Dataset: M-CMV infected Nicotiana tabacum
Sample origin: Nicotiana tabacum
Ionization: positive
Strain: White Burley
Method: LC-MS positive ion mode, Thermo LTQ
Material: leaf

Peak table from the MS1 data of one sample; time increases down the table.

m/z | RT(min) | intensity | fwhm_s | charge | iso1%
349.2 | 0.69 | 3.3e4 | 3 | - | -
328.0 | 0.69 | 2.6e4 | 2 | 1 | 25
300.2 | 0.69 | 1.9e4 | 2 | 1 | 30
248.2 | 0.69 | 1.9e4 | 3 | - | -
180.1 | 0.70 | 8.2e4 | 3 | - | -
350.0 | 0.70 | 7.3e4 | 3 | 1 | 24
166.0 | 0.70 | 7.0e4 | 2 | - | -
114.1 | 0.70 | 3.4e4 | 3 | - | -
367.2 | 0.70 | 3.3e4 | 2 | - | -
324.5 | 0.70 | 2.7e4 | 3 | - | -
141.1 | 0.70 | 2.1e4 | 2 | - | -
368.0 | 0.70 | 2.1e4 | 3 | 1 | 22
392.0 | 0.70 | 1.7e4 | 2 | - | -
286.0 | 0.71 | 8.0e4 | 3 | - | -
194.9 | 0.71 | 7.7e4 | 3 | - | -
127.1 | 0.71 | 3.5e4 | 5 | - | -
219.2 | 0.71 | 3.2e4 | 3 | - | -
249.2 | 0.71 | 2.8e4 | 4 | - | -
97.0 | 0.71 | 2.4e4 | 3 | - | -
221.1 | 0.71 | 2.3e4 | 3 | - | -
213.0 | 0.71 | 4.0e4 | 3 | - | -
159.1 | 0.71 | 3.7e4 | 3 | - | -
260.9 | 0.71 | 3.2e4 | 3 | - | -
144.1 | 0.71 | 3.0e4 | 4 | - | -
153.2 | 0.71 | 2.9e4 | 4 | - | -
129.1 | 0.72 | 4.5e4 | 2 | - | -
143.1 | 0.72 | 2.8e4 | 13 | - | -
298.1 | 0.72 | 1.6e4 | 2 | - | -
179.2 | 0.72 | 7.7e4 | 2 | - | -
91.9 | 0.72 | 2.0e4 | 6 | - | -
247.1 | 0.72 | 2.0e4 | 2 | - | -
360.2 | 0.73 | 5.0e4 | 5 | - | -
373.4 | 0.74 | 7.8e4 | 2 | - | -
111.0 | 0.74 | 3.1e4 | 4 | - | -
110.2 | 0.74 | 2.3e4 | 4 | - | -
125.0 | 0.74 | 2.2e4 | 6 | - | -
150.1 | 0.74 | 7.1e4 | 2 | - | -
394.1 | 0.74 | 1.9e4 | 2 | - | -
222.1 | 0.75 | 2.7e4 | 5 | - | -
113.1 | 0.75 | 2.1e4 | 12 | - | -
532.3 | 0.75 | 2.1e4 | 2 | 1 | 23
515.1 | 0.75 | 1.6e4 | 2 | - | -
269.1 | 0.76 | 5.6e4 | 3 | - | -
308.0 | 0.76 | 4.5e4 | 2 | - | -
276.2 | 0.76 | 3.5e4 | 3 | - | -
251.1 | 0.76 | 3.1e4 | 3 | - | -
307.3 | 0.76 | 2.2e4 | 2 | - | -
234.2 | 0.76 | 1.9e4 | 2 | - | -
850.2 | 0.76 | 1.7e4 | 2 | 1 | 40
255.1 | 0.76 | 4.5e4 | 3 | - | -
370.3 | 0.76 | 3.7e4 | 2 | 1 | 33
340.0 | 0.76 | 2.5e4 | 3 | - | -
161.1 | 0.77 | 5.0e4 | 3 | - | -
207.0 | 0.77 | 2.1e4 | 4 | - | -
369.5 | 0.77 | 1.8e4 | 2 | - | -
197.3 | 0.78 | 2.0e4 | 9 | - | -
291.1 | 0.78 | 1.7e4 | 6 | - | -
268.2 | 0.78 | 1.7e4 | 4 | - | -
224.2 | 0.79 | 4.5e4 | 9 | - | -
309.9 | 0.79 | 1.7e4 | 2 | - | -
228.1 | 0.80 | 2.3e4 | 8 | - | -
184.1 | 0.80 | 4.3e4 | 3 | - | -
402.0 | 0.80 | 3.3e4 | 3 | 1 | 23
401.0 | 0.80 | 2.4e4 | 4 | - | -
215.1 | 0.80 | 2.3e4 | 2 | - | -
401.6 | 0.81 | 4.7e4 | 2 | - | -
240.1 | 0.81 | 2.2e4 | 2 | - | -
702.0 | 0.82 | 4.8e4 | 2 | - | -
474.8 | 0.82 | 2.7e4 | 4 | 1 | 19
817.0 | 0.82 | 1.7e4 | 2 | - | -
676.9 | 0.83 | 6.0e4 | 2 | 1 | 30
475.0 | 0.83 | 2.1e4 | 3 | 1 | 24
701.2 | 0.83 | 1.7e4 | 2 | - | -
218.2 | 0.83 | 1.6e4 | 3 | - | -
277.2 | 0.83 | 6.5e4 | 3 | - | -
123.0 | 0.84 | 2.0e4 | 9 | - | -
179.2 | 0.85 | 7.7e4 | 2 | - | -
306.2 | 0.85 | 4.6e4 | 2 | - | -
293.3 | 0.85 | 1.9e4 | 2 | - | -
138.1 | 0.85 | 2.8e4 | 2 | - | -
248.1 | 0.85 | 2.6e4 | 5 | - | -
254.3 | 0.85 | 1.7e4 | 3 | - | -
172.1 | 0.86 | 8.2e4 | 3 | - | -
264.2 | 0.86 | 7.2e4 | 2 | 1 | 26
182.1 | 0.86 | 6.2e4 | 4 | - | -
190.2 | 0.86 | 2.6e4 | 3 | - | -
445.0 | 0.87 | 2.5e4 | 3 | 1 | 19
500.0 | 0.87 | 2.2e4 | 1 | 1 | 40
436.9 | 0.87 | 2.0e4 | 4 | 1 | 14
291.1 | 0.87 | 1.7e4 | 4 | - | -
249.1 | 0.87 | 4.7e4 | 2 | 1 | 23
267.2 | 0.87 | 3.3e4 | 3 | - | -
167.0 | 0.88 | 5.5e4 | 3 | - | -
256.1 | 0.88 | 5.2e4 | 2 | - | -
236.1 | 0.88 | 2.5e4 | 3 | - | -
173.0 | 0.88 | 2.3e4 | 4 | - | -
157.0 | 0.89 | 6.2e4 | 4 | - | -
192.1 | 0.89 | 2.9e4 | 3 | - | -
203.1 | 0.89 | 2.9e4 | 2 | - | -
245.2 | 0.89 | 2.6e4 | 2 | - | -
380.0 | 0.89 | 1.8e4 | 5 | - | -
340.1 | 0.89 | 4.7e4 | 4 | - | -
247.3 | 0.89 | 4.4e4 | 2 | - | -
206.2 | 0.89 | 3.9e4 | 7 | - | -
472.7 | 0.89 | 2.0e4 | 4 | - | -
456.9 | 0.89 | 1.7e4 | 3 | - | -
325.1 | 0.89 | 1.7e4 | 5 | - | -
610.0 | 0.90 | 1.9e4 | 3 | 1 | 28
209.0 | 0.91 | 5.4e4 | 3 | - | -
369.1 | 0.91 | 1.7e4 | 2 | 1 | 31
270.2 | 0.92 | 2.6e4 | 3 | - | -
132.1 | 0.93 | 5.4e4 | 2 | - | -
284.1 | 0.93 | 1.9e4 | 2 | - | -
217.1 | 0.93 | 1.8e4 | 4 | - | -
303.1 | 0.93 | 7.4e4 | 2 | - | -
200.1 | 0.93 | 2.2e4 | 3 | - | -
164.1 | 0.94 | 4.8e4 | 3 | - | -
341.3 | 0.94 | 2.8e4 | 3 | - | -
212.1 | 0.94 | 2.2e4 | 2 | - | -
179.1 | 0.95 | 2.1e4 | 3 | - | -
395.2 | 0.95 | 2.4e4 | 2 | - | -
122.0 | 0.95 | 1.9e4 | 6 | - | -
266.0 | 0.95 | 1.6e4 | 6 | - | -
396.0 | 0.96 | 5.1e4 | 3 | 1 | 20
234.3 | 0.96 | 3.8e4 | 2 | - | -
191.0 | 0.96 | 3.8e4 | 2 | - | -
360.3 | 0.96 | 2.4e4 | 2 | - | -
201.1 | 0.96 | 2.4e4 | 3 | - | -
360.9 | 0.96 | 2.0e4 | 2 | 1 | 38
220.1 | 0.97 | 4.6e4 | 2 | - | -
173.1 | 0.98 | 2.6e4 | 3 | - | -
208.1 | 0.98 | 2.4e4 | 3 | - | -
117.0 | 0.98 | 2.4e4 | 11 | - | -
233.2 | 0.98 | 2.2e4 | 3 | - | -
446.2 | 0.98 | 2.0e4 | 3 | 1 | 39
484.3 | 0.99 | 2.5e4 | 2 | 1 | 22
242.1 | 0.99 | 5.6e4 | 2 | - | -
174.1 | 0.99 | 4.6e4 | 3 | - | -
243.0 | 0.99 | 2.2e4 | 2 | - | -
186.1 | 1.00 | 3.2e4 | 20 | - | -
217.2 | 1.01 | 6.1e4 | 2 | 1 | 26
219.1 | 1.01 | 5.4e4 | 3 | - | -
346.1 | 1.01 | 2.2e4 | 2 | 1 | 16
91.0 | 1.01 | 6.2e4 | 19 | - | -
101.0 | 1.01 | 4.1e4 | 30 | - | -
86.0 | 1.01 | 2.9e4 | 2 | - | -
261.2 | 1.03 | 2.1e4 | 2 | - | -
189.2 | 1.04 | 6.6e4 | 2 | - | -
192.2 | 1.04 | 3.8e4 | 2 | - | -
194.2 | 1.05 | 2.6e4 | 2 | - | -
238.1 | 1.06 | 3.4e4 | 4 | 1 | 25
245.2 | 1.07 | 2.0e4 | 2 | - | -
338.2 | 1.08 | 6.1e4 | 2 | - | -
243.1 | 1.08 | 2.6e4 | 2 | - | -
448.1 | 1.08 | 2.4e4 | 3 | 1 | 40
270.2 | 1.08 | 1.6e4 | 2 | - | -
297.0 | 1.08 | 5.4e4 | 2 | 1 | 21
317.9 | 1.08 | 3.6e4 | 2 | 1 | 33
317.2 | 1.08 | 2.5e4 | 4 | - | -
427.0 | 1.09 | 5.0e4 | 3 | 1 | 28
221.9 | 1.09 | 4.5e4 | 2 | - | -
284.2 | 1.09 | 2.4e4 | 2 | - | -
232.0 | 1.09 | 2.1e4 | 3 | - | -
221.2 | 1.09 | 1.7e4 | 2 | - | -
130.1 | 1.10 | 6.5e4 | 2 | - | -
263.1 | 1.11 | 3.1e4 | 2 | - | -
142.2 | 1.11 | 3.7e4 | 2 | - | -
391.9 | 1.11 | 2.4e4 | 1 | - | -
608.3 | 1.12 | 7.0e4 | 2 | - | -
430.9 | 1.12 | 5.5e4 | 2 | - | -
402.7 | 1.12 | 4.5e4 | 2 | - | -
661.8 | 1.12 | 3.9e4 | 1 | - | -
303.4 | 1.12 | 3.8e4 | 3 | - | -
107.0 | 1.12 | 3.1e4 | 2 | - | -
475.8 | 1.12 | 2.4e4 | 2 | - | -
225.2 | 1.12 | 2.3e4 | 3 | - | -
308.0 | 1.12 | 2.2e4 | 1 | - | -
511.0 | 1.12 | 1.9e4 | 2 | - | -
512.8 | 1.12 | 1.8e4 | 2 | - | -
657.8 | 1.12 | 1.6e4 | 4 | - | -
225.8 | 1.12 | 8.2e4 | 2 | - | -
175.1 | 1.12 | 2.7e4 | 3 | - | -
663.5 | 1.12 | 2.3e4 | 2 | - | -
302.0 | 1.13 | 4.0e4 | 2 | - | -
301.2 | 1.13 | 2.0e4 | 3 | - | -
206.2 | 1.14 | 4.7e4 | 2 | - | -
411.4 | 1.14 | 4.6e4 | 3 | 1 | 28
114.1 | 1.15 | 7.1e4 | 2 | - | -
119.0 | 1.15 | 4.8e4 | 2 | - | -
169.0 | 1.15 | 3.5e4 | 3 | - | -
286.3 | 1.15 | 3.1e4 | 2 | - | -
491.1 | 1.15 | 2.1e4 | 1 | 1 | 20
177.1 | 1.15 | 1.7e4 | 3 | - | -
341.2 | 1.15 | 9.1e4 | 2 | 1 | 28
229.2 | 1.15 | 3.2e4 | 3 | - | -
115.1 | 1.15 | 2.6e4 | 3 | - | -
344.4 | 1.15 | 2.4e4 | 3 | 1 | 27
244.2 | 1.15 | 2.0e4 | 2 | - | -
245.9 | 1.16 | 5.1e4 | 3 | - | -
196.0 | 1.16 | 2.8e4 | 3 | - | -
264.0 | 1.16 | 1.9e4 | 2 | - | -
195.1 | 1.17 | 9.0e4 | 2 | - | -
363.0 | 1.17 | 7.3e4 | 3 | - | -
589.0 | 1.17 | 5.6e4 | 2 | 1 | 59
360.0 | 1.17 | 5.4e4 | 3 | - | -
591.2 | 1.17 | 3.3e4 | 4 | - | -
314.3 | 1.17 | 3.0e4 | 3 | - | -
388.1 | 1.17 | 2.4e4 | 3 | - | -
144.1 | 1.17 | 8.3e4 | 2 | - | -
314.1 | 1.17 | 3.4e4 | 3 | - | -
322.1 | 1.17 | 2.2e4 | 3 | - | -
227.2 | 1.17 | 1.9e4 | 3 | - | -
360.3 | 1.20 | 5.6e4 | 7 | - | -
88.0 | 1.20 | 3.6e4 | 21 | - | -
238.9 | 1.21 | 5.8e4 | 5 | - | -
236.9 | 1.21 | 4.4e4 | 4 | - | -
837.9 | 1.21 | 2.0e4 | 2 | - | -
385.0 | 1.21 | 1.8e4 | 5 | 1 | 24
515.5 | 1.22 | 6.9e4 | 3 | - | -
440.3 | 1.22 | 4.1e4 | 3 | - | -
80.2 | 1.22 | 2.8e4 | 8 | - | -
400.0 | 1.22 | 2.5e4 | 3 | - | -
238.2 | 1.22 | 2.3e4 | 2 | - | -
646.9 | 1.22 | 1.8e4 | 2 | - | -
175.0 | 1.22 | 1.6e4 | 5 | - | -
96.2 | 1.22 | 5.5e4 | 3 | - | -
630.8 | 1.22 | 2.4e4 | 2 | - | -
440.2 | 1.23 | 4.9e4 | 7 | - | -
110.2 | 1.23 | 2.2e4 | 6 | - | -
247.1 | 1.24 | 2.1e4 | 6 | - | -
536.0 | 1.24 | 1.7e4 | 2 | - | -
600.2 | 1.24 | 2.1e4 | 4 | - | -
110.8 | 1.25 | 7.1e4 | 8 | 1 | 13
407.0 | 1.25 | 5.1e4 | 7 | - | -
364.0 | 1.25 | 2.0e4 | 4 | - | -
159.1 | 1.26 | 8.7e4 | 21 | - | -
441.0 | 1.26 | 6.7e4 | 8 | 1 | 24
215.1 | 1.26 | 6.4e4 | 5 | - | -
838.6 | 1.26 | 2.4e4 | 4 | 1 | 42
174.2 | 1.26 | 2.3e4 | 2 | - | -
629.8 | 1.26 | 2.0e4 | 6 | - | -
172.1 | 1.26 | 8.6e4 | 3 | - | -
170.1 | 1.26 | 2.9e4 | 6 | - | -
190.1 | 1.26 | 2.7e4 | 4 | - | -
352.3 | 1.26 | 2.2e4 | 2 | - | -
286.5 | 1.26 | 2.1e4 | 3 | - | -
400.5 | 1.27 | 6.4e4 | 4 | - | -
450.0 | 1.27 | 3.4e4 | 2 | 1 | 33
436.1 | 1.27 | 1.7e4 | 6 | - | -
224.8 | 1.28 | 7.9e4 | 3 | - | -
258.3 | 1.28 | 5.8e4 | 3 | - | -
522.1 | 1.28 | 3.1e4 | 4 | 1 | 19
316.1 | 1.28 | 2.8e4 | 3 | - | -
629.0 | 1.28 | 2.4e4 | 3 | - | -
403.9 | 1.28 | 1.9e4 | 7 | - | -
160.1 | 1.29 | 2.6e4 | 4 | - | -
227.1 | 1.30 | 2.6e4 | 2 | - | -
226.1 | 1.30 | 1.8e4 | 5 | - | -
173.1 | 1.30 | 1.8e4 | 9 | - | -
137.1 | 1.30 | 1.6e4 | 7 | - | -
341.1 | 1.30 | 7.8e4 | 1 | - | -
245.1 | 1.30 | 2.8e4 | 3 | - | -
360.2 | 1.30 | 1.8e4 | 2 | - | -
358.3 | 1.31 | 6.2e4 | 2 | - | -
307.9 | 1.31 | 4.4e4 | 1 | - | -
82.8 | 1.32 | 6.1e4 | 3 | - | -
256.2 | 1.32 | 5.7e4 | 2 | 1 | 19
107.0 | 1.32 | 3.7e4 | 3 | - | -
352.6 | 1.32 | 2.6e4 | 1 | - | -
129.1 | 1.32 | 2.4e4 | 7 | - | -
309.0 | 1.32 | 2.1e4 | 5 | - | -
319.8 | 1.32 | 2.0e4 | 1 | - | -
322.0 | 1.32 | 7.4e4 | 2 | - | -
266.9 | 1.32 | 6.2e4 | 1 | 1 | 18
206.1 | 1.32 | 4.3e4 | 3 | - | -
244.2 | 1.32 | 2.6e4 | 3 | - | -
338.2 | 1.32 | 2.1e4 | 4 | - | -
289.1 | 1.32 | 2.0e4 | 2 | - | -
288.0 | 1.32 | 1.9e4 | 4 | - | -
221.2 | 1.33 | 7.5e4 | 2 | - | -
611.2 | 1.33 | 3.3e4 | 2 | - | -
243.9 | 1.33 | 2.9e4 | 2 | - | -
381.0 | 1.33 | 2.5e4 | 2 | 1 | 18
233.2 | 1.33 | 2.3e4 | 3 | - | -
272.3 | 1.33 | 1.7e4 | 2 | - | -
291.9 | 1.33 | 3.3e4 | 3 | - | -
214.2 | 1.34 | 6.9e4 | 2 | - | -
324.9 | 1.34 | 5.1e4 | 2 | - | -
342.1 | 1.34 | 3.9e4 | 2 | 1 | 27
274.2 | 1.34 | 2.2e4 | 3 | - | -
314.9 | 1.35 | 3.1e4 | 2 | - | -
348.3 | 1.35 | 2.1e4 | 2 | - | -
377.9 | 1.36 | 8.7e4 | 2 | 1 | 15
249.1 | 1.36 | 6.4e4 | 2 | 1 | 23
241.2 | 1.36 | 3.1e4 | 12 | - | -
459.5 | 1.36 | 2.5e4 | 2 | - | -
208.1 | 1.36 | 2.3e4 | 2 | - | -
377.4 | 1.36 | 1.7e4 | 3 | - | -
270.1 | 1.36 | 7.1e4 | 2 | 1 | 15
416.1 | 1.36 | 3.3e4 | 2 | - | -
121.1 | 1.36 | 3.1e4 | 2 | - | -
318.3 | 1.36 | 2.6e4 | 2 | - | -
319.0 | 1.37 | 7.5e4 | 2 | - | -
232.3 | 1.37 | 1.9e4 | 2 | - | -
425.3 | 1.38 | 8.0e4 | 2 | - | -
343.9 | 1.38 | 1.9e4 | 3 | - | -
82.2 | 1.38 | 1.7e4 | 2 | - | -
668.8 | 1.38 | 5.5e4 | 3 | - | -
429.1 | 1.38 | 4.3e4 | 2 | - | -
453.6 | 1.38 | 3.8e4 | 2 | - | -
672.9 | 1.38 | 3.1e4 | 1 | 1 | 63
917.7 | 1.38 | 1.8e4 | 2 | - | -
238.4 | 1.38 | 1.7e4 | 2 | - | -
142.1 | 1.39 | 7.0e4 | 2 | - | -
749.3 | 1.39 | 6.3e4 | 2 | - | -
177.1 | 1.39 | 6.2e4 | 2 | - | -
267.1 | 1.39 | 5.2e4 | 2 | - | -
286.9 | 1.39 | 2.9e4 | 20 | - | -
189.1 | 1.39 | 2.1e4 | 4 | - | -
375.1 | 1.39 | 2.1e4 | 3 | - | -
113.1 | 1.39 | 1.9e4 | 2 | - | -
550.8 | 1.39 | 1.9e4 | 2 | 1 | 41
511.1 | 1.39 | 1.9e4 | 2 | - | -
613.3 | 1.39 | 1.9e4 | 3 | 1 | 64
178.1 | 1.39 | 1.7e4 | 2 | - | -
454.0 | 1.39 | 5.7e4 | 2 | 1 | 17
214.2 | 1.39 | 4.6e4 | 3 | - | -
248.1 | 1.39 | 3.1e4 | 3 | - | -
174.1 | 1.39 | 2.6e4 | 2 | - | -
599.7 | 1.39 | 1.8e4 | 2 | 1 | 55
193.1 | 1.40 | 7.0e4 | 2 | - | -
156.2 | 1.40 | 2.7e4 | 2 | - | -
95.6 | 1.41 | 7.6e4 | 3 | - | -
324.9 | 1.41 | 5.8e4 | 2 | 1 | 24
441.0 | 1.41 | 4.6e4 | 2 | 1 | 30
198.1 | 1.42 | 7.0e4 | 9 | - | -
192.1 | 1.42 | 6.9e4 | 3 | - | -
353.8 | 1.42 | 5.6e4 | 2 | 1 | 21
261.2 | 1.42 | 5.3e4 | 2 | - | -
151.0 | 1.42 | 5.2e4 | 3 | - | -
141.0 | 1.42 | 3.5e4 | 2 | - | -
500.0 | 1.42 | 2.4e4 | 2 | - | -
160.2 | 1.42 | 2.2e4 | 11 | - | -
237.0 | 1.42 | 2.1e4 | 5 | - | -
440.2 | 1.42 | 1.9e4 | 3 | - | -
364.1 | 1.42 | 1.9e4 | 3 | - | -
343.2 | 1.42 | 1.8e4 | 2 | - | -
118.1 | 1.43 | 4.7e4 | 15 | - | -
224.1 | 1.43 | 2.7e4 | 3 | - | -
395.5 | 1.43 | 2.4e4 | 3 | - | -
219.1 | 1.43 | 2.1e4 | 3 | - | -
221.1 | 1.44 | 5.1e4 | 2 | - | -
295.5 | 1.44 | 2.3e4 | 3 | - | -
168.1 | 1.44 | 9.1e4 | 2 | - | -
260.3 | 1.44 | 5.0e4 | 3 | - | -
391.2 | 1.44 | 2.2e4 | 10 | - | -
322.2 | 1.45 | 6.4e4 | 2 | - | -
188.1 | 1.45 | 5.3e4 | 3 | - | -
218.1 | 1.45 | 4.3e4 | 2 | - | -
286.1 | 1.45 | 2.8e4 | 2 | - | -
305.1 | 1.45 | 1.9e4 | 9 | - | -
253.0 | 1.45 | 1.9e4 | 4 | - | -
291.1 | 1.45 | 1.6e4 | 2 | - | -
176.1 | 1.46 | 8.9e4 | 2 | - | -
157.1 | 1.46 | 3.5e4 | 2 | - | -
295.9 | 1.46 | 2.1e4 | 6 | - | -
204.3 | 1.47 | 5.8e4 | 6 | - | -
166.0 | 1.47 | 4.6e4 | 3 | - | -
294.1 | 1.47 | 2.3e4 | 4 | - | -
306.5 | 1.47 | 2.1e4 | 3 | - | -
319.1 | 1.47 | 2.0e4 | 2 | - | -
154.1 | 1.48 | 2.7e4 | 2 | - | -
105.2 | 1.48 | 2.5e4 | 12 | - | -
214.2 | 1.49 | 3.2e4 | 3 | - | -
259.1 | 1.49 | 2.3e4 | 2 | - | -
216.1 | 1.49 | 1.9e4 | 3 | - | -
277.2 | 1.49 | 1.6e4 | 3 | - | -
440.7 | 1.49 | 2.1e4 | 2 | - | -
475.5 | 1.49 | 1.9e4 | 3 | - | -
435.4 | 1.49 | 1.8e4 | 2 | - | -
284.1 | 1.50 | 4.1e4 | 2 | 1 | 32
612.3 | 1.50 | 2.1e4 | 3 | - | -
474.5 | 1.50 | 1.7e4 | 2 | - | -
328.2 | 1.50 | 1.7e4 | 3 | - | -
158.2 | 1.50 | 1.7e4 | 8 | - | -
304.1 | 1.51 | 4.8e4 | 15 | - | -
296.9 | 1.51 | 2.7e4 | 4 | - | -
252.1 | 1.51 | 2.4e4 | 2 | - | -
590.2 | 1.52 | 3.7e4 | 2 | 1 | 30
288.2 | 1.52 | 3.4e4 | 3 | - | -
327.0 | 1.52 | 3.2e4 | 3 | - | -
157.0 | 1.53 | 5.4e4 | 2 | - | -
346.2 | 1.53 | 3.9e4 | 2 | - | -
218.1 | 1.53 | 3.1e4 | 2 | - | -
167.0 | 1.53 | 3.7e4 | 18 | - | -
89.1 | 1.53 | 3.5e4 | 2 | - | -
369.3 | 1.53 | 2.0e4 | 2 | - | -
337.0 | 1.53 | 1.7e4 | 2 | - | -
478.8 | 1.53 | 1.7e4 | 3 | - | -
262.4 | 1.54 | 8.7e4 | 3 | - | -
